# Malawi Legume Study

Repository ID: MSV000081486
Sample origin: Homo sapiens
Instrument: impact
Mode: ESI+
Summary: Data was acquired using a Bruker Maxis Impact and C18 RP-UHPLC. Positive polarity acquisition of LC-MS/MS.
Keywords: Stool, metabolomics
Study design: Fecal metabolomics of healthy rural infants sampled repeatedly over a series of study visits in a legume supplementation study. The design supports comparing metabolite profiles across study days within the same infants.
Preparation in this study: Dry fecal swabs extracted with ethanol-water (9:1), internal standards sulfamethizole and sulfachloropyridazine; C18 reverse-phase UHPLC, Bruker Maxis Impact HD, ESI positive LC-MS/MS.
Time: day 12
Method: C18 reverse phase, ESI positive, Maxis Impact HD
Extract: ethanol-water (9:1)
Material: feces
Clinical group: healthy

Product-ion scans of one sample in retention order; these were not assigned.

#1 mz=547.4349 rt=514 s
#mass, abundance
129.0911, 0.15
135.1151, 0.09
184.8906, 0.08
190.8265, 0.10
202.0146, 0.11
210.0507, 0.12
261.1113, 0.13
293.2076, 0.34
298.3446, 0.22
299.3508, 0.17
310.8249, 0.11
380.2051, 0.09
386.7492, 0.11
402.9636, 0.09
440.1930, 0.09
462.6848, 0.09
542.7897, 0.11
545.3056, 0.09
545.3710, 0.09
545.4176, 0.20
545.5169, 0.09
547.4335, 1.00

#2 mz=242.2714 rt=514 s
#mass, abundance
125.0450, 0.47
130.9561, 1.00
179.0612, 0.62
197.9961, 0.91
202.8981, 0.59

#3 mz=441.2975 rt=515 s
#mass, abundance
90.0524, 0.05
139.1473, 0.10
171.0043, 0.07
186.0611, 0.08
211.0135, 0.11
236.0010, 0.07
307.1399, 0.09
313.0827, 0.10
316.9739, 0.06
324.7969, 0.08
331.8032, 0.06
335.2677, 0.07
341.3064, 0.07
341.8563, 0.06
363.2759, 0.06
381.6848, 0.08
438.5138, 0.09
439.2222, 0.09
441.3004, 1.00

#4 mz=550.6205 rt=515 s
#mass, abundance
86.1053, 0.04
147.1199, 0.04
158.9592, 0.05
161.1356, 0.04
163.1538, 0.04
177.0121, 0.04
191.9019, 0.04
203.1329, 0.04
213.0423, 0.04
239.0250, 0.04
263.0443, 0.06
287.9352, 0.05
297.3328, 0.04
298.3505, 0.15
301.9994, 0.04
314.0820, 0.05
384.7368, 0.04
413.0828, 0.04
547.3828, 0.07
547.4288, 0.06
548.5031, 0.09
550.6265, 1.00

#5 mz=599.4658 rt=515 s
#mass, abundance
80.9463, 0.02
169.0317, 0.03
184.8924, 0.03
200.9476, 0.02
209.9151, 0.02
226.9552, 0.02
236.2327, 0.02
239.2307, 0.02
297.2550, 0.03
301.8689, 0.03
319.2277, 0.11
320.2227, 0.05
321.2441, 0.03
333.9724, 0.03
452.7458, 0.02
546.6118, 0.02
563.4901, 0.02
596.5936, 0.03
597.2268, 0.02
597.3807, 0.02
597.4514, 0.05
599.4650, 1.00

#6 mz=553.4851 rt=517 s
#mass, abundance
90.9746, 0.04
111.1182, 0.04
125.1168, 0.04
135.1143, 0.04
155.1123, 0.05
157.1174, 0.04
177.1661, 0.05
245.2179, 0.04
265.0084, 0.05
273.1771, 0.04
281.3010, 0.08
285.8230, 0.06
298.3514, 0.22
339.9985, 0.06
342.7702, 0.04
389.8544, 0.04
414.1688, 0.04
451.7222, 0.08
527.9753, 0.04
550.6299, 1.00
551.4434, 0.07
551.6356, 0.55

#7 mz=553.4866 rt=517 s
#mass, abundance
83.0858, 0.14
111.1200, 0.10
147.1213, 0.07
161.1334, 0.06
179.1731, 0.05
184.8869, 0.13
190.8964, 0.05
228.2146, 0.07
245.2249, 0.10
255.2317, 0.16
256.2422, 0.07
263.2354, 0.18
264.2375, 0.11
281.2430, 0.14
296.2563, 0.07
298.3471, 0.10
362.8326, 0.05
426.4174, 0.05
550.6283, 1.00
551.4229, 0.08
551.6334, 0.50
551.6975, 0.08

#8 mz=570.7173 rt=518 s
#mass, abundance
85.1015, 0.09
91.9810, 0.09
173.0158, 0.07
194.9875, 0.09
211.0585, 0.08
216.0029, 0.08
282.2821, 0.10
283.2874, 0.09
285.2438, 0.10
286.2443, 0.12
295.2198, 0.19
300.2906, 0.11
339.2933, 0.11
340.2982, 0.08
433.0180, 0.09
479.7726, 0.11
550.4905, 0.09
554.8787, 0.08
567.4598, 0.08
568.3811, 0.08
568.5736, 0.24
570.7180, 1.00

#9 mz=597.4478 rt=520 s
#mass, abundance
90.9757, 0.09
122.8535, 0.07
165.1672, 0.07
178.1222, 0.05
226.9533, 0.05
254.2982, 0.05
264.2744, 0.08
298.2649, 0.05
299.1968, 0.16
310.3019, 0.08
315.1981, 0.14
317.2066, 0.13
318.2089, 0.07
343.2235, 0.68
344.2253, 0.14
362.9137, 0.05
384.7387, 0.05
576.5706, 0.17
576.6796, 0.08
594.4816, 0.05
595.4260, 0.16
597.4460, 1.00

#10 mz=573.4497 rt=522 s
#mass, abundance
90.9750, 0.03
110.1055, 0.02
158.9680, 0.03
200.9520, 0.04
226.9467, 0.02
243.9336, 0.02
255.2299, 0.03
263.2361, 0.03
293.2085, 0.12
294.2035, 0.04
295.2289, 0.06
321.2387, 0.21
322.2444, 0.04
409.1935, 0.03
501.8130, 0.02
539.4209, 0.03
570.3807, 0.08
570.7142, 0.14
571.0534, 0.17
571.3862, 0.23
571.7315, 0.06
573.4482, 1.00

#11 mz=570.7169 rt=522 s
#mass, abundance
125.1339, 0.12
158.9684, 0.12
202.9775, 0.12
245.8366, 0.12
264.2870, 0.17
271.1463, 0.14
271.2285, 0.15
281.2412, 0.15
293.2101, 0.59
304.1905, 0.12
311.2914, 0.13
312.3289, 0.15
313.2405, 0.13
321.2435, 0.14
401.1674, 0.20
440.6899, 0.12
482.3940, 0.16
525.4322, 0.13
567.5690, 0.16
568.4881, 0.12
568.5578, 0.22
570.7195, 1.00

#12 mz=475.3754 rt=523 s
#mass, abundance
187.1071, 0.03
197.0409, 0.05
219.1237, 0.03
240.8997, 0.04
245.1509, 0.03
253.0396, 0.05
282.8212, 0.03
303.2136, 0.06
308.8882, 0.03
324.1473, 0.03
324.8010, 0.03
359.2226, 0.03
365.1696, 0.06
373.2414, 0.05
392.9583, 0.03
406.2018, 0.03
427.7633, 0.04
456.3820, 0.03
461.6503, 0.04
464.2798, 0.03
473.2987, 0.05
475.3759, 1.00

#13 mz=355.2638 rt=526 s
#mass, abundance
81.0694, 0.06
83.0874, 0.07
105.0678, 0.07
131.0849, 0.06
133.0987, 0.13
147.1194, 0.07
159.1167, 0.12
167.0381, 0.06
167.0880, 0.07
181.1011, 0.08
185.8769, 0.06
187.1496, 0.06
213.1630, 0.09
218.9008, 0.06
254.2013, 0.08
255.2106, 0.07
273.1897, 0.10
296.2472, 0.08
326.2238, 0.06
332.8894, 0.06
337.2575, 0.08
355.2675, 1.00

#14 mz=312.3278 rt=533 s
#mass, abundance
82.9428, 0.08
84.0792, 0.06
149.0572, 0.07
198.8915, 0.05
213.1049, 0.08
215.1617, 0.07
242.8442, 0.06
310.3049, 0.06
312.3234, 1.00

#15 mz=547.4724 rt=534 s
#mass, abundance
119.0841, 0.14
129.1265, 0.12
137.0615, 0.14
140.0675, 0.10
157.1221, 0.16
184.8855, 0.11
207.1356, 0.11
211.2114, 0.11
226.9566, 0.16
232.2162, 0.12
233.0232, 0.10
239.2362, 0.09
262.2517, 0.11
265.2506, 0.10
298.3491, 0.50
300.3642, 0.13
342.7736, 0.10
364.9017, 0.11
379.7480, 0.11
383.1800, 0.11
537.9182, 0.14
547.4757, 1.00

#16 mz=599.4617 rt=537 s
#mass, abundance
81.0311, 0.03
226.9533, 0.05
237.2391, 0.04
256.2316, 0.03
264.2652, 0.03
265.2746, 0.04
283.2846, 0.03
299.2000, 0.07
315.1989, 0.09
317.2050, 0.38
318.2086, 0.05
319.2289, 0.06
327.2317, 0.07
328.2278, 0.05
343.2229, 0.08
345.2403, 0.24
346.2480, 0.04
560.5888, 0.03
578.5662, 0.06
597.3923, 0.04
597.4446, 0.20
599.4648, 1.00

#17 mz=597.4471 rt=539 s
#mass, abundance
81.0316, 0.08
90.9802, 0.14
215.1451, 0.08
236.2375, 1.00
237.2426, 0.30
252.2682, 0.24
253.2742, 0.08
254.2499, 0.28
264.2697, 0.75
265.2724, 0.27
282.2799, 0.23
294.9424, 0.08
315.1873, 0.10
317.2032, 0.12
327.2270, 0.10
558.5681, 0.09
576.5707, 0.83
577.5247, 0.10
577.5741, 0.67
578.5740, 0.15
594.4869, 0.15
597.4478, 0.54

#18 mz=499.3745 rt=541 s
#mass, abundance
90.9739, 0.02
160.9183, 0.03
184.8812, 0.03
189.0354, 0.02
190.9017, 0.03
226.9542, 0.02
245.1465, 0.09
252.8690, 0.03
284.8166, 0.04
299.1958, 0.28
300.1949, 0.06
327.1986, 0.02
327.2261, 0.07
329.1520, 0.03
333.0296, 0.02
434.4802, 0.02
457.2827, 0.02
493.8341, 0.02
496.8249, 0.02
497.2330, 0.02
497.2855, 0.02
499.3736, 1.00

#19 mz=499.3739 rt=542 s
#mass, abundance
149.1245, 0.02
158.9667, 0.04
180.9213, 0.02
191.0142, 0.02
195.1011, 0.03
208.9165, 0.02
217.1192, 0.03
226.9539, 0.09
245.1476, 0.23
255.0901, 0.02
284.8183, 0.02
286.8137, 0.02
299.1951, 0.37
300.1697, 0.03
300.2066, 0.05
327.2282, 0.05
328.2368, 0.02
340.2125, 0.02
497.1195, 0.02
497.2640, 0.02
497.3503, 0.02
499.3718, 1.00

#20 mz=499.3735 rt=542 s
#mass, abundance
80.9480, 0.07
90.9768, 0.05
158.9659, 0.04
162.9071, 0.05
190.9013, 0.06
192.9092, 0.06
206.0524, 0.05
209.1252, 0.09
217.1141, 0.07
240.2661, 0.05
245.1501, 0.18
246.1563, 0.04
254.8754, 0.04
284.8140, 0.18
293.1695, 0.04
299.1949, 0.25
327.2275, 0.15
362.9344, 0.10
496.3177, 0.05
497.3381, 0.07
497.4675, 0.07
499.3709, 1.00

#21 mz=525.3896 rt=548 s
#mass, abundance
124.0837, 0.07
190.9078, 0.14
191.0919, 0.04
214.9884, 0.04
243.1298, 0.04
245.1475, 0.24
285.3167, 0.05
293.2008, 0.04
321.1395, 0.04
325.1752, 0.08
325.2139, 0.33
326.3972, 0.04
357.1898, 0.04
369.8168, 0.07
388.8551, 0.04
414.2324, 0.06
522.5369, 0.04
522.5931, 0.27
523.0872, 0.04
523.2462, 0.08
523.5900, 0.10
525.3908, 1.00

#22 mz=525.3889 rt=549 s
#mass, abundance
90.9754, 0.02
104.1092, 0.01
158.9614, 0.01
164.9005, 0.01
183.1764, 0.01
184.8867, 0.02
188.9052, 0.02
190.8997, 0.03
245.1486, 0.23
246.1538, 0.05
250.2471, 0.01
250.2736, 0.01
325.2127, 0.39
326.2155, 0.12
342.8649, 0.01
450.4944, 0.01
451.0455, 0.02
465.8370, 0.01
522.4039, 0.01
522.5951, 0.08
523.5995, 0.03
525.3888, 1.00

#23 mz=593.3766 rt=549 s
#mass, abundance
245.1503, 0.38
249.7450, 0.03
279.2346, 0.08
280.2408, 0.03
297.2392, 0.13
307.2138, 0.03
309.2471, 0.08
310.3132, 0.03
323.2639, 0.09
325.2101, 0.46
326.2175, 0.05
337.1591, 0.04
343.2241, 0.03
472.4673, 0.03
525.3248, 0.04
525.3900, 1.00
526.3922, 0.35
527.4007, 0.12
590.4025, 0.03
590.4912, 0.17
591.5001, 0.80
593.3749, 0.26

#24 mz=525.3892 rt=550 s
#mass, abundance
190.9064, 0.01
245.1491, 0.24
246.1517, 0.03
325.2116, 0.41
326.2156, 0.10
328.1665, 0.01
522.6015, 0.05
523.5999, 0.04
525.3900, 1.00

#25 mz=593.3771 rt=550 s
#mass, abundance
245.1488, 0.14
251.2389, 0.02
279.2406, 0.03
297.2427, 0.06
309.2419, 0.06
310.2564, 0.02
313.2763, 0.02
323.2520, 0.04
325.2141, 0.18
326.1859, 0.02
326.2126, 0.02
525.3887, 0.48
526.3494, 0.03
526.3941, 0.10
590.3991, 0.02
590.4906, 0.11
591.4108, 0.04
591.4977, 1.00
593.3811, 0.09

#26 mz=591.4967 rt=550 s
#mass, abundance
95.0857, 0.02
245.1473, 0.14
253.1303, 0.02
286.2522, 0.03
307.2238, 0.04
309.2440, 0.12
310.2419, 0.02
321.2461, 0.03
323.2547, 0.05
325.2094, 0.11
326.2119, 0.02
339.3020, 0.03
347.6716, 0.02
503.4210, 0.04
525.3914, 0.45
526.3972, 0.07
576.5776, 0.03
588.5607, 0.10
589.3712, 0.03
589.4803, 0.35
589.5562, 0.03
591.4959, 1.00

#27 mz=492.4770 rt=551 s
#mass, abundance
82.0627, 0.04
158.9633, 0.14
187.0389, 0.05
201.7856, 0.04
209.2127, 0.04
228.2283, 0.05
236.2366, 0.81
237.2424, 0.17
252.2689, 0.04
255.2532, 0.09
264.2686, 0.92
265.2721, 0.25
282.2793, 0.10
283.2916, 0.05
367.2146, 0.05
424.2434, 0.05
427.0864, 0.04
453.3431, 0.13
469.2678, 0.05
474.4721, 0.12
475.4706, 0.07
492.4814, 1.00

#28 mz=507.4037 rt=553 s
#mass, abundance
97.0991, 0.05
149.1371, 0.05
153.1634, 0.05
161.1314, 0.05
189.1654, 0.07
207.1741, 0.07
225.1738, 0.04
236.2381, 0.55
237.2451, 0.06
254.2362, 0.05
263.2407, 0.10
264.2676, 0.56
265.2769, 0.07
282.2778, 0.15
474.4669, 0.12
492.4769, 1.00
493.4840, 0.10
504.2984, 0.06
504.4244, 0.09
505.3343, 0.10
505.4095, 0.06
507.4024, 0.71

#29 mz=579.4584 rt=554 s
#mass, abundance
81.0683, 0.04
90.9773, 0.05
95.0824, 0.04
111.1131, 0.06
147.1206, 0.04
150.1263, 0.04
263.2376, 0.12
279.2337, 0.07
285.2422, 0.09
299.1970, 0.12
321.2629, 0.04
323.1973, 0.07
379.2759, 0.07
380.2863, 0.05
401.1583, 0.04
507.4041, 0.06
508.4094, 0.15
576.4247, 0.08
576.4896, 0.05
577.4252, 0.35
577.5031, 0.12
579.4551, 1.00

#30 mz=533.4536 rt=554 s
#mass, abundance
110.1039, 0.09
151.1099, 0.09
158.9582, 0.10
161.1384, 0.09
167.1432, 0.11
173.1297, 0.11
177.1614, 0.10
197.1261, 0.10
226.9501, 0.26
237.2249, 0.20
256.2644, 0.11
262.2530, 0.69
264.2381, 0.09
279.2351, 1.00
280.1995, 0.11
280.2379, 0.21
500.4902, 0.11
518.4958, 0.28
530.4127, 0.13
530.8681, 0.10
531.3271, 0.16
531.3859, 0.54
